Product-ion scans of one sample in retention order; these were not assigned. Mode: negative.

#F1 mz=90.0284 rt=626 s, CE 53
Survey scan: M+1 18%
-----
70.646	0.03
72.017	0.04
90.029	1.00
-----

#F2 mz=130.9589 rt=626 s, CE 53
-----
54.078	0.55
85.030	0.97
85.066	0.98
87.046	1.00
-----

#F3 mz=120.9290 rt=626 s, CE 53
-----
68.433	1.00
84.193	0.96
87.379	0.89
90.792	0.95
-----

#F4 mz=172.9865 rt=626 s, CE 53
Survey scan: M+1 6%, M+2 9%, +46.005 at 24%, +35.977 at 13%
-----
59.999	0.13
65.069	0.14
78.906	0.13
89.025	1.00
118.913	0.14
-----

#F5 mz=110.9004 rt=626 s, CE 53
-----
58.978	0.85
63.938	0.98
77.091	1.00
84.097	0.94
-----

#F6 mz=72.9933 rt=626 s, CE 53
-----
58.116	0.37
65.504	0.38
72.993	1.00
-----

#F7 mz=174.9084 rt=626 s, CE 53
-----
92.010	0.78
121.881	0.82
121.889	0.88
150.092	1.00
-----

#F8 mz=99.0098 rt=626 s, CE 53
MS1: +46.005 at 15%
-----
50.042	0.35
71.014	0.68
81.925	0.41
99.010	1.00
-----

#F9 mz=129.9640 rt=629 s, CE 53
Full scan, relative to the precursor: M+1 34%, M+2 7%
-----
50.818	0.32
63.730	0.31
76.045	0.34
91.976	1.00
93.122	0.39
119.694	0.42
-----

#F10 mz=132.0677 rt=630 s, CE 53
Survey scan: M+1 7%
-----
57.078	0.58
72.009	0.77
90.030	0.71
91.975	0.68
112.042	0.82
132.068	1.00
-----

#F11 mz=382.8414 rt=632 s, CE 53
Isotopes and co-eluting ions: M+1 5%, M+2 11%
-----
91.974	1.00
99.037	0.42
128.961	0.68
196.149	0.48
-----

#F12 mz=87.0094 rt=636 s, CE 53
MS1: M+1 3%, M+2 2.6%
-----
56.642	0.06
72.993	0.09
87.009	1.00
-----

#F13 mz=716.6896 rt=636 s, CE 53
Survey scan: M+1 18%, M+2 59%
-----
76.029	0.12
91.977	0.15
125.125	0.10
128.961	1.00
296.883	0.34
380.844	0.55
417.350	0.11
464.807	0.52
548.768	0.34
-----

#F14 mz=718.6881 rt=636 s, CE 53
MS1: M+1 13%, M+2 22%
-----
63.088	0.11
91.972	0.35
119.143	0.14
128.961	1.00
137.107	0.11
204.097	0.11
238.956	0.14
296.882	0.15
298.881	0.13
336.003	0.12
380.844	0.31
382.843	0.32
464.807	0.29
466.805	0.36
550.764	0.17
572.493	0.13
613.653	0.12
-----

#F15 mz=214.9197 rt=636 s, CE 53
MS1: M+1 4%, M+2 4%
-----
73.552	0.88
114.128	0.95
119.586	0.92
128.649	0.94
128.963	1.00
134.253	0.85
152.170	0.88
-----

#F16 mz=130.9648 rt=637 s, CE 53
-----
51.970	0.58
58.090	0.48
85.030	0.75
85.066	1.00
87.002	0.62
120.852	0.60
-----

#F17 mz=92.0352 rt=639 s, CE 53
-----
64.553	0.06
88.168	0.06
92.035	1.00
-----

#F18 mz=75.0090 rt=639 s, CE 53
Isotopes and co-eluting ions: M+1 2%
-----
54.191	0.04
55.320	0.04
57.874	0.04
70.269	0.05
72.993	0.07
75.009	1.00
-----

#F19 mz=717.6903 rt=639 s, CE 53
-----
55.829	0.28
63.714	0.31
69.821	0.35
91.971	0.63
91.977	1.00
96.436	0.39
110.048	0.38
-----

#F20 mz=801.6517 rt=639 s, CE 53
-----
91.974	0.71
111.067	0.28
128.961	1.00
173.105	0.28
286.034	0.30
549.773	0.37
-----

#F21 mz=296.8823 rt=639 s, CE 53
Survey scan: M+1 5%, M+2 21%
-----
54.995	0.35
70.084	0.38
91.976	1.00
114.108	0.50
-----

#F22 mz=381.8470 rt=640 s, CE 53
-----
90.863	0.80
114.063	0.75
122.098	0.76
128.961	0.84
199.007	0.83
277.723	0.88
323.042	1.00
-----

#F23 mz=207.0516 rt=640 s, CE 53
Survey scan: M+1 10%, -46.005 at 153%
-----
78.971	0.23
91.976	1.00
112.899	0.31
121.004	0.29
-----

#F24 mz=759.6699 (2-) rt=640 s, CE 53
-----
126.529	0.38
128.961	1.00
152.768	0.38
263.323	0.40
281.202	0.38
288.449	0.40
315.459	0.47
317.256	0.40
371.957	0.39
429.488	0.44
961.577	0.43
-----

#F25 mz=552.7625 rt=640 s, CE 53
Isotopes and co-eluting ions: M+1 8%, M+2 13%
-----
91.973	1.00
98.042	0.35
141.882	0.32
151.160	0.34
381.461	0.47
-----

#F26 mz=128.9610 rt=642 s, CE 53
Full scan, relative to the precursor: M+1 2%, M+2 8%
-----
55.129	0.86
59.827	0.96
63.966	0.85
64.900	1.00
68.375	0.77
70.660	0.87
78.717	0.93
-----

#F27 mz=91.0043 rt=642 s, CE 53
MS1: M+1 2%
-----
50.650	1.00
-----

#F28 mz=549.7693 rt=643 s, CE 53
-----
91.973	1.00
97.950	0.35
147.169	0.32
157.131	0.42
219.150	0.43
433.233	0.41
-----

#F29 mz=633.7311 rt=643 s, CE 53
-----
91.977	1.00
128.961	0.61
344.013	0.39
428.329	0.59
474.426	0.39
-----

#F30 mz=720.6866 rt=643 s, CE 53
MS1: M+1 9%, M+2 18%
-----
70.044	0.46
91.975	1.00
128.961	0.80
193.246	0.68
224.808	0.63
321.227	0.66
336.776	0.54
454.419	0.63
623.057	0.60
-----

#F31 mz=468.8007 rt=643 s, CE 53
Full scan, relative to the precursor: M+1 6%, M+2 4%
-----
91.974	1.00
238.280	0.41
259.319	0.41
301.293	0.49
-----

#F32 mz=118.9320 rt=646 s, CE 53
-----
59.014	1.00
71.014	0.34
91.974	0.56
97.950	0.27
-----

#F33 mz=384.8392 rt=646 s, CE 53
-----
64.914	0.71
134.862	0.95
221.225	1.00
271.076	0.95
346.267	0.99
-----

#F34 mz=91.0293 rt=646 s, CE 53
-----
51.611	0.24
52.443	0.25
71.315	0.27
71.566	0.26
73.198	0.29
84.657	0.25
85.652	0.30
91.030	1.00
-----

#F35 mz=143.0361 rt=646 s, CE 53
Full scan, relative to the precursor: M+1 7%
-----
55.880	0.96
57.050	0.77
60.660	0.81
95.821	0.93
100.786	0.93
112.639	1.00
-----

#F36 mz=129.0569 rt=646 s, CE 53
-----
69.507	0.92
72.223	1.00
96.801	0.89
115.243	0.90
-----

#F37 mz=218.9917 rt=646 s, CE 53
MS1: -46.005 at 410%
-----
63.899	0.42
75.009	0.51
135.031	1.00
137.907	0.45
169.983	0.38
-----

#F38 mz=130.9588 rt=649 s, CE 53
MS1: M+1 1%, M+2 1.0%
-----
83.113	0.47
85.030	1.00
122.530	0.50
128.346	0.57
-----

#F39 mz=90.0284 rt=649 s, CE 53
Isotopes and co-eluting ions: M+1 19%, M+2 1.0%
-----
54.620	0.03
67.231	0.03
69.319	0.03
77.064	0.03
90.029	1.00
-----

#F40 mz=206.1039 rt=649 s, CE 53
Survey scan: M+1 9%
-----
52.239	0.77
83.810	1.00
93.959	0.98
-----

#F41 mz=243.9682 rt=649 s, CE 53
-----
72.024	0.77
111.996	0.97
142.028	1.00
205.910	0.93
-----

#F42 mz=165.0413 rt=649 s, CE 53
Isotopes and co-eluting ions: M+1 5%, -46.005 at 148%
-----
54.372	0.56
54.753	0.61
71.631	0.87
72.534	0.64
75.009	1.00
79.432	0.67
-----

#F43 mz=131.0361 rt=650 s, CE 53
-----
85.030	0.83
85.067	0.82
91.977	1.00
-----

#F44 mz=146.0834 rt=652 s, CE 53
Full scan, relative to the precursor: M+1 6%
-----
59.014	1.00
93.986	0.06
128.013	0.05
146.084	0.13
-----

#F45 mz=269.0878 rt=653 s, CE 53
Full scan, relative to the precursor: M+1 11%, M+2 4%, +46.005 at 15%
-----
51.806	0.13
63.896	0.15
73.127	0.13
74.481	0.13
75.703	0.16
80.891	0.15
89.025	1.00
102.328	0.17
110.586	0.15
158.601	0.17
246.383	0.16
-----

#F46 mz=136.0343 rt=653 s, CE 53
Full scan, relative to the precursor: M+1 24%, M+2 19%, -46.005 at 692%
-----
60.661	0.24
70.180	0.26
75.009	1.00
76.012	0.88
100.193	0.31
136.035	1.00
-----

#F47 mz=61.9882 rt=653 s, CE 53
-----
61.988	1.00
-----

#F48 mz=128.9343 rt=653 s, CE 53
-----
51.678	0.42
53.791	0.41
56.047	0.47
84.944	1.00
100.181	0.48
-----

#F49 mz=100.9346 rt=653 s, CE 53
-----
55.019	0.81
56.942	0.50
59.014	0.86
73.030	1.00
-----

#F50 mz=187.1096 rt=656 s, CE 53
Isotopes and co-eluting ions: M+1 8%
-----
58.030	0.07
91.976	0.08
145.100	0.42
187.110	1.00
-----

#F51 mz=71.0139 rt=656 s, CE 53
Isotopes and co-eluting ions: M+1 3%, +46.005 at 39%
-----
71.014	1.00
-----

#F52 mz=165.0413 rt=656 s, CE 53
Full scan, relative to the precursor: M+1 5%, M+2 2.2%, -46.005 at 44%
-----
55.055	0.02
61.024	0.02
66.010	0.04
79.958	1.00
80.966	0.04
106.983	0.04
124.009	0.59
-----

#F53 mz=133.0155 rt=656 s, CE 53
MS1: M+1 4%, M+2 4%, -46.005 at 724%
-----
52.905	0.13
71.014	1.00
72.993	0.36
115.005	0.94
133.015	0.29
-----

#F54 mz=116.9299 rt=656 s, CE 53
-----
59.014	0.27
71.050	0.40
73.030	1.00
97.932	0.30
99.927	0.33
116.930	0.36
-----

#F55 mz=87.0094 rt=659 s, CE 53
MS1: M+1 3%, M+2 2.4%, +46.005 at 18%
-----
57.500	0.08
58.867	0.08
59.014	0.08
59.845	0.09
66.783	0.08
87.009	1.00
-----

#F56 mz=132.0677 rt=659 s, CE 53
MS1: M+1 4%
-----
91.975	1.00
112.042	0.25
129.041	0.23
132.068	0.76
-----

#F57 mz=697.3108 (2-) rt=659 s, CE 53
-----
109.735	0.14
112.053	0.30
127.053	0.29
130.063	0.14
174.562	0.14
190.772	0.13
206.035	0.15
210.679	0.15
227.572	0.13
267.286	0.14
483.140	0.13
697.312	1.00
811.273	0.15
-----

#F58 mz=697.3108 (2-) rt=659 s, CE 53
-----
102.770	0.11
109.018	0.18
112.053	0.12
115.102	0.11
127.053	0.19
130.063	0.19
131.337	0.11
145.660	0.12
169.075	0.14
643.989	0.14
697.314	1.00
773.528	0.14
1127.873	0.15
-----

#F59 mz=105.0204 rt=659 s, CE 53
-----
59.701	0.27
63.510	0.30
65.703	0.30
72.993	0.60
83.974	0.29
87.348	0.32
105.021	1.00
-----

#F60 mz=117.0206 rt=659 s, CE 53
-----
61.885	0.28
71.050	0.45
73.030	1.00
89.940	0.32
99.927	0.32
-----

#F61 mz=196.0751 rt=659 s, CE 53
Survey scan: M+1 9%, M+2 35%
-----
54.943	0.82
55.956	0.83
59.014	0.99
68.953	0.90
74.076	0.94
113.122	1.00
160.080	0.90
-----

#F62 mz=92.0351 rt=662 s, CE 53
-----
62.494	0.04
62.556	0.05
66.756	0.05
70.724	0.05
72.353	0.05
92.035	1.00
-----

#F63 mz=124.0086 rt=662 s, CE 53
-----
78.625	0.02
79.958	1.00
91.760	0.02
124.009	0.57
-----

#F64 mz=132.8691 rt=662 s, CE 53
-----
71.014	0.09
91.973	0.11
115.005	0.10
132.869	1.00
-----

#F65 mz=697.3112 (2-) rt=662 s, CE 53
-----
152.662	0.84
157.004	1.00
208.882	0.92
219.741	0.85
229.735	0.95
337.156	0.93
956.140	0.97
-----

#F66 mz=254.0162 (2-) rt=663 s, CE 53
-----
59.339	0.63
64.732	0.65
71.014	0.78
79.958	1.00
93.803	0.73
106.963	0.78
109.977	0.85
122.462	0.86
131.133	0.71
256.180	0.71
260.740	0.75
323.925	0.76
-----

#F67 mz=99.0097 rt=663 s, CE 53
-----
54.651	0.58
61.723	0.60
65.849	0.67
71.014	1.00
90.915	0.67
-----

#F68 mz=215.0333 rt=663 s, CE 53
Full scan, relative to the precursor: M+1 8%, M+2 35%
-----
51.932	0.90
53.131	0.95
63.687	0.93
69.046	0.79
80.983	0.88
84.831	0.92
132.362	1.00
149.638	0.88
159.480	0.88
197.453	0.92
-----

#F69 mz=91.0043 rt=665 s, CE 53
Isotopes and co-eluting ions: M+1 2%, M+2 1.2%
-----
51.052	0.83
65.236	0.99
68.237	0.87
75.544	1.00
81.207	0.90
-----

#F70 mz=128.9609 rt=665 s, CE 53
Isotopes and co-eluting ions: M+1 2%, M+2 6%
-----
51.278	0.48
67.262	0.51
80.799	0.48
84.944	1.00
93.790	0.59
-----

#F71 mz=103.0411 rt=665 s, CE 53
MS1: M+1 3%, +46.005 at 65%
-----
57.034	0.49
59.014	1.00
59.016	0.18
73.029	0.29
103.041	0.81
-----

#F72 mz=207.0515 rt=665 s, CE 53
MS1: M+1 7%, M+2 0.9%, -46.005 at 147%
-----
52.656	0.57
57.153	0.52
61.595	0.75
62.693	0.63
64.137	0.63
64.276	0.57
73.030	0.91
91.977	0.69
100.392	0.69
114.606	0.87
122.462	0.67
151.267	0.66
161.047	1.00
-----

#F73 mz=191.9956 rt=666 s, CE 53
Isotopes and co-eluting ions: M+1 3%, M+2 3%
-----
79.958	1.00
106.983	0.02
124.009	0.66
-----

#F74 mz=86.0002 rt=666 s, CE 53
-----
55.075	0.16
69.258	0.14
82.408	0.22
82.915	0.19
86.000	1.00
-----

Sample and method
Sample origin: Rattus norvegicus
Instrument: Thermo Q Exactive Orbitrap
Time: 3 weeks treatment
Treatment: fluoxetine
Dose: 15 mg/kg/day
Material: serum
Health: control (group housed)
Sample: group: Control
Title: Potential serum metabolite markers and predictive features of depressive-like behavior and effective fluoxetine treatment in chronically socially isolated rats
